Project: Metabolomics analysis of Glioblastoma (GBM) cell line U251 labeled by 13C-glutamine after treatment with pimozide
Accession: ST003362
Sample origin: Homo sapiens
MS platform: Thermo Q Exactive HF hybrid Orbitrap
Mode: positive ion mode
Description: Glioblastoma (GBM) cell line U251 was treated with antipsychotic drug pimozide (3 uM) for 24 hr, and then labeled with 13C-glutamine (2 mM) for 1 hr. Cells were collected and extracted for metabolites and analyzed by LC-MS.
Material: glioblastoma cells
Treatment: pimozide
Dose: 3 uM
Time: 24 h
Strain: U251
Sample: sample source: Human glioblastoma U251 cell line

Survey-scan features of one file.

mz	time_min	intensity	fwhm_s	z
214.253	19.24	8.1e6	17	-
209.153	19.33	1.5e6	3	1
306.263	19.44	2.8e6	3	1
496.339	19.70	2.2e6	2	1
267.172	19.76	1.5e6	3	1
297.242	19.79	1.4e6	3	1
294.206	19.97	2.1e6	2	1
365.135	20.04	1.5e6	5	1
399.250	20.09	1.7e6	2	1
313.143	20.13	6.3e6	2	1
335.124	20.13	2.9e6	2	1
149.023	20.13	1.6e6	2	1
269.247	20.28	2.5e6	3	1
279.158	20.30	7.0e6	2	1
149.023	20.30	4.4e6	2	1
301.140	20.30	2.4e6	3	1
228.232	20.96	2.8e6	3	1
297.239	21.03	1.4e6	2	1
336.310	21.04	3.8e6	2	1
393.297	21.54	1.9e7	7	1
371.314	21.54	1.5e7	5	1
388.341	21.54	5.7e6	5	1
144.982	22.11	4.2e7	1	1
122.096	22.11	1.0e7	1	1
74.096	22.11	7.5e6	1	1
103.955	22.11	7.1e6	1	-
102.128	22.11	6.9e6	1	1
101.071	22.11	6.7e6	1	1
216.922	22.11	5.8e6	1	-
124.087	22.11	5.7e6	1	1
80.948	22.11	5.3e6	1	-
105.954	22.11	3.1e6	1	-
121.966	22.11	2.9e6	1	-
247.166	22.11	2.8e6	1	1
130.159	22.11	2.3e6	1	1
218.919	22.11	1.9e6	1	-
82.945	22.11	1.7e6	1	-
352.897	22.11	1.7e6	1	-
178.122	22.11	1.5e6	1	-
171.149	22.11	1.4e6	1	-
90.976	22.11	2.5e7	1	-
226.951	22.11	2.2e7	1	1
156.138	22.11	2.0e7	1	1
69.045	22.11	1.2e7	1	1
136.062	22.11	7.7e6	1	1
158.964	22.11	7.4e6	1	-
118.086	22.11	5.9e6	1	1
194.117	22.11	5.6e6	1	1
320.188	22.11	5.0e6	1	1
173.078	22.11	4.5e6	1	1
362.925	22.11	4.1e6	1	-
240.967	22.11	3.6e6	1	-
294.938	22.11	3.3e6	1	-
217.104	22.11	3.0e6	1	1
430.913	22.11	2.8e6	1	-
125.071	22.11	2.7e6	1	1
136.112	22.11	2.6e6	1	1
108.081	22.11	1.7e6	1	-
224.128	22.11	1.6e6	1	1
376.941	22.11	1.6e6	1	-
104.992	22.11	1.6e6	1	-
498.901	22.11	1.4e6	1	-
64.016	22.12	4.1e6	1	1
160.598	22.12	2.7e6	1	2
320.909	22.12	2.7e6	1	-
306.894	22.12	2.4e6	1	-
252.923	22.12	3.2e6	1	-
266.938	22.12	2.1e6	1	-
238.907	22.12	1.6e6	1	-
111.020	22.12	3.2e7	1	-
139.988	22.12	1.7e7	1	1
112.018	22.12	1.3e7	1	-
165.991	22.12	4.4e6	1	-
111.522	22.12	2.3e6	1	-
120.025	22.12	2.2e6	1	-
207.017	22.12	2.2e6	1	-
113.016	22.12	1.8e6	1	-
167.986	22.12	1.8e6	1	-
184.001	22.12	1.6e6	1	-
99.512	22.12	5.3e7	1	-
199.001	22.12	2.7e7	1	1
100.510	22.12	2.1e7	1	1
108.517	22.12	1.7e7	1	1
157.974	22.12	1.5e7	1	1
115.964	22.12	1.3e7	1	1
184.985	22.12	1.3e7	1	1
109.515	22.12	6.9e6	1	-
98.961	22.12	6.3e6	1	1
116.972	22.12	5.4e6	1	-
175.985	22.12	5.4e6	1	-
100.014	22.12	3.2e6	1	-
143.959	22.12	2.9e6	1	-
101.509	22.12	2.8e6	1	-
90.507	22.12	2.6e6	1	-
88.004	22.12	2.6e6	1	-
140.996	22.12	2.3e6	1	-
118.967	22.12	2.0e6	1	-
177.980	22.12	2.0e6	1	-
138.980	22.12	1.9e6	1	-
202.994	22.12	1.6e6	1	-
100.011	22.12	1.5e6	1	-
97.009	22.12	1.4e6	1	-
161.968	22.12	1.4e6	1	-
98.013	22.13	2.9e6	1	-
223.988	22.13	1.7e6	3	-
144.982	22.56	2.3e6	46	-
197.001	22.59	5.4e6	41	1
214.987	22.59	1.7e6	45	1
98.512	22.66	4.3e6	35	-
155.974	22.75	1.1e7	51	-
173.985	22.75	3.9e6	61	1
182.985	22.76	3.5e6	58	-
113.963	22.80	2.8e6	53	-
141.958	22.81	3.7e6	57	-
